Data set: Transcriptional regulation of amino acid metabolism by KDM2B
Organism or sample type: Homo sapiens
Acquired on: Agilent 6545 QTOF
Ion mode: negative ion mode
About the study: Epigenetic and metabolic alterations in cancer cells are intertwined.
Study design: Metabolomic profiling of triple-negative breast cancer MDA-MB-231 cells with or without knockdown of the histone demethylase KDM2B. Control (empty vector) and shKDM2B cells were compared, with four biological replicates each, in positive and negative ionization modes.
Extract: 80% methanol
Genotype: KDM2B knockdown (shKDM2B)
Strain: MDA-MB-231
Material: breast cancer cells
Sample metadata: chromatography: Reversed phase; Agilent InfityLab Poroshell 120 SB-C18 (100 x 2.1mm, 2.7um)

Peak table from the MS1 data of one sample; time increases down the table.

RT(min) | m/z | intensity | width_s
14.08 | 327.1640 | 2.0e5 | 11
14.09 | 236.0411 | 2.6e5 | 316
14.09 | 499.0214 | 1.3e5 | 117
14.09 | 380.9979 | 8.1e4 | 5
14.09 | 645.0182 | 6.5e4 | 62
14.09 | 163.0387 | 6.2e4 | 12
14.10 | 485.0052 | 1.5e5 | 79
14.10 | 543.0467 | 1.2e5 | 97
14.10 | 425.1041 | 1.1e5 | 15
14.10 | 355.0204 | 1.1e5 | 12
14.10 | 511.0207 | 1.0e5 | 55
14.10 | 495.0282 | 9.5e4 | 9
14.10 | 541.0302 | 8.2e4 | 5
14.10 | 609.0380 | 6.1e4 | 11
14.10 | 365.0237 | 5.4e4 | 6
14.10 | 691.0421 | 5.2e4 | 30
14.10 | 673.0527 | 4.5e4 | 41
14.11 | 419.0138 | 1.1e5 | 22
14.11 | 593.0456 | 9.5e4 | 93
14.11 | 244.9849 | 6.5e4 | 23
14.11 | 695.0154 | 4.7e4 | 35
14.12 | 553.0124 | 9.5e4 | 79
14.13 | 523.0008 | 1.7e5 | 101
14.13 | 453.0993 | 1.3e5 | 8
14.13 | 545.0420 | 1.0e5 | 8
14.13 | 539.0352 | 8.4e4 | 102
14.13 | 429.0171 | 8.2e4 | 14
14.13 | 361.0105 | 6.8e4 | 38
14.13 | 639.0298 | 5.8e4 | 16
14.13 | 677.0246 | 5.4e4 | 60
14.14 | 469.0938 | 2.2e5 | 3
14.14 | 709.0310 | 6.1e4 | 27
14.16 | 265.1418 | 1.5e5 | 4
14.16 | 561.0363 | 1.3e5 | 103
14.16 | 575.0150 | 8.3e4 | 9
14.16 | 589.0320 | 7.9e4 | 132
14.16 | 348.9914 | 7.4e4 | 3
14.17 | 555.0075 | 1.7e5 | 89
14.17 | 346.1777 | 1.7e5 | 4
14.17 | 565.0500 | 1.5e5 | 52
14.17 | 457.0106 | 1.1e5 | 57
14.17 | 409.1076 | 7.2e4 | 3
14.18 | 533.0416 | 1.6e5 | 107
14.18 | 451.0387 | 1.2e5 | 5
14.18 | 470.1240 | 1.1e5 | 4
14.18 | 539.0153 | 7.7e4 | 10
14.18 | 380.9982 | 7.6e4 | 9
14.18 | 303.0564 | 6.8e4 | 145
14.18 | 641.0447 | 5.2e4 | 9
14.19 | 607.0220 | 6.6e4 | 4
14.19 | 215.0415 | 5.2e4 | 111
14.20 | 263.1652 | 1.0e5 | 4
14.21 | 375.0070 | 7.0e4 | 22
14.22 | 179.0136 | 2.1e5 | 160
14.22 | 517.0116 | 1.4e5 | 103
14.22 | 285.2070 | 1.1e5 | 10
14.22 | 521.0053 | 1.0e5 | 129
14.22 | 509.0051 | 7.9e4 | 7
14.22 | 428.9983 | 7.8e4 | 20
14.23 | 355.0000 | 1.1e5 | 7
14.23 | 495.0074 | 9.4e4 | 51
14.23 | 631.0231 | 4.7e4 | 6
14.25 | 469.0290 | 1.7e5 | 31
14.25 | 481.0122 | 1.0e5 | 3
14.25 | 603.0077 | 6.9e4 | 33
14.25 | 613.0322 | 5.9e4 | 16
14.25 | 329.1969 | 5.6e4 | 7
14.25 | 513.0180 | 1.1e5 | 36
14.25 | 449.0058 | 1.0e5 | 9
14.25 | 394.9949 | 9.3e4 | 15
14.25 | 507.0274 | 8.1e4 | 10
14.25 | 365.0048 | 5.3e4 | 16
14.27 | 301.1664 | 5.8e4 | 3
14.28 | 287.2232 | 1.4e5 | 5
14.28 | 377.0044 | 6.6e4 | 16
14.29 | 395.0131 | 7.4e4 | 18
14.29 | 333.0184 | 5.2e4 | 10
14.29 | 222.0248 | 5.0e4 | 257
14.30 | 451.0023 | 1.3e5 | 37
14.30 | 392.9978 | 7.9e4 | 37
14.31 | 453.2867 | 1.9e5 | 6
14.31 | 529.0109 | 9.8e4 | 10
14.31 | 331.2131 | 6.1e4 | 3
14.31 | 394.0575 | 4.3e4 | 5
14.32 | 569.0239 | 2.0e5 | 92
14.32 | 497.1241 | 1.9e5 | 7
14.32 | 583.0413 | 1.8e5 | 85
14.32 | 572.9998 | 9.5e4 | 75
14.32 | 647.0145 | 7.3e4 | 28
14.32 | 289.0732 | 7.0e4 | 44
14.32 | 194.0294 | 6.9e4 | 149
14.34 | 201.1491 | 3.8e5 | 4
14.34 | 216.0378 | 3.7e5 | 374
14.34 | 551.0330 | 2.1e5 | 97
14.34 | 405.0171 | 1.2e5 | 64
14.34 | 559.0219 | 9.5e4 | 81
14.34 | 259.1915 | 8.8e4 | 6
14.34 | 625.0532 | 6.8e4 | 56
14.34 | 571.0408 | 6.6e4 | 6
14.35 | 227.1647 | 1.9e5 | 5
14.35 | 192.0337 | 1.2e5 | 219
14.35 | 463.0212 | 9.1e4 | 7
14.35 | 591.0287 | 7.6e4 | 36
14.35 | 507.0078 | 7.4e4 | 62
14.37 | 395.2443 | 1.1e5 | 4
14.37 | 283.1915 | 1.0e5 | 8
14.37 | 525.0175 | 8.6e4 | 53
14.37 | 396.9916 | 6.9e4 | 8
14.37 | 349.0564 | 5.6e4 | 4
14.37 | 340.2038 | 5.0e4 | 42
14.38 | 297.1165 | 2.1e5 | 7
14.38 | 308.1990 | 1.9e5 | 44
14.38 | 173.1173 | 1.8e5 | 3
14.38 | 149.0231 | 1.4e5 | 317
14.38 | 372.9912 | 1.2e5 | 4
14.38 | 563.0331 | 1.1e5 | 82
14.38 | 162.9814 | 8.6e4 | 34
14.38 | 539.0153 | 8.0e4 | 28
14.38 | 647.0560 | 7.7e4 | 9
14.38 | 371.0145 | 5.8e4 | 9
14.38 | 639.0286 | 5.4e4 | 14
14.39 | 587.0139 | 1.7e5 | 80
14.39 | 541.0119 | 7.8e4 | 5
14.39 | 631.0239 | 5.3e4 | 5
14.39 | 681.0390 | 4.5e4 | 9
14.41 | 535.0223 | 1.1e5 | 86
14.41 | 507.0272 | 8.0e4 | 4
14.41 | 543.0272 | 7.4e4 | 5
14.41 | 357.2283 | 6.1e4 | 9
14.41 | 309.1905 | 5.9e4 | 35
14.41 | 641.0265 | 5.3e4 | 15
14.42 | 597.0180 | 1.3e5 | 91
14.42 | 340.2857 | 4.9e4 | 11
14.42 | 267.0102 | 4.4e4 | 35
14.44 | 390.2396 | 9.2e4 | 4
14.45 | 331.2488 | 6.7e4 | 5
14.46 | 453.2867 | 3.4e5 | 4
14.46 | 449.0050 | 9.6e4 | 58
14.46 | 595.0426 | 7.7e4 | 15
14.47 | 229.1807 | 1.7e5 | 5
14.47 | 241.1445 | 8.0e4 | 7
14.47 | 187.0425 | 6.1e4 | 43
14.47 | 394.2959 | 5.9e4 | 4
14.47 | 645.0394 | 4.8e4 | 5
14.47 | 376.9852 | 4.7e4 | 18
14.48 | 213.1494 | 9.2e4 | 4
14.48 | 475.0011 | 7.9e4 | 12
14.48 | 571.0403 | 5.6e4 | 4
14.48 | 300.9921 | 4.4e4 | 6
14.49 | 581.0242 | 1.1e5 | 103
14.49 | 249.1497 | 1.0e5 | 3
14.49 | 643.0423 | 7.5e4 | 72
14.49 | 365.0238 | 4.8e4 | 3
14.49 | 520.0300 | 4.7e4 | 5
14.51 | 549.0178 | 1.2e5 | 90
14.51 | 529.0109 | 9.8e4 | 38
14.51 | 535.0203 | 9.7e4 | 11
14.51 | 481.0305 | 8.1e4 | 4
14.51 | 244.9851 | 7.0e4 | 3
14.51 | 370.9945 | 5.3e4 | 4
14.52 | 430.9944 | 7.6e4 | 9
14.53 | 497.0244 | 1.0e5 | 14
14.53 | 351.1815 | 7.5e4 | 5
14.53 | 689.0248 | 6.0e4 | 10
14.54 | 289.0871 | 3.3e5 | 5
14.54 | 407.0783 | 2.1e5 | 5
14.54 | 329.1969 | 1.0e5 | 4
14.55 | 611.0345 | 1.2e5 | 80
14.55 | 545.0055 | 8.0e4 | 14
14.55 | 695.0160 | 4.9e4 | 10
14.55 | 185.0059 | 4.9e4 | 234
14.56 | 285.2070 | 1.5e5 | 5
14.56 | 615.0483 | 1.3e5 | 46
14.56 | 629.0256 | 1.1e5 | 85
14.56 | 575.0154 | 9.1e4 | 46
14.56 | 245.0659 | 7.5e4 | 7
14.56 | 229.1441 | 6.1e4 | 5
14.56 | 136.9086 | 6.0e4 | 225
14.56 | 238.0716 | 5.1e4 | 6
14.56 | 677.0462 | 4.7e4 | 9
14.57 | 455.0971 | 3.6e5 | 4
14.57 | 411.0898 | 3.1e5 | 5
14.57 | 454.0999 | 2.0e5 | 5
14.57 | 293.1398 | 1.3e5 | 8
14.57 | 371.0541 | 9.2e4 | 4
14.57 | 667.0215 | 5.0e4 | 53
14.58 | 417.0598 | 3.4e5 | 5
14.58 | 447.1346 | 1.7e5 | 6
14.58 | 301.2023 | 1.7e5 | 5
14.58 | 567.0077 | 1.0e5 | 72
14.58 | 410.0927 | 9.5e4 | 5
14.58 | 699.1508 | 7.7e4 | 3
14.58 | 609.0198 | 6.2e4 | 4
14.58 | 657.0597 | 5.4e4 | 55
14.58 | 333.0189 | 4.9e4 | 4
14.59 | 601.0303 | 1.7e5 | 88
14.59 | 327.1640 | 1.5e5 | 19
14.59 | 633.0372 | 1.3e5 | 57
14.59 | 513.0180 | 1.1e5 | 30
14.59 | 255.1963 | 1.1e5 | 5
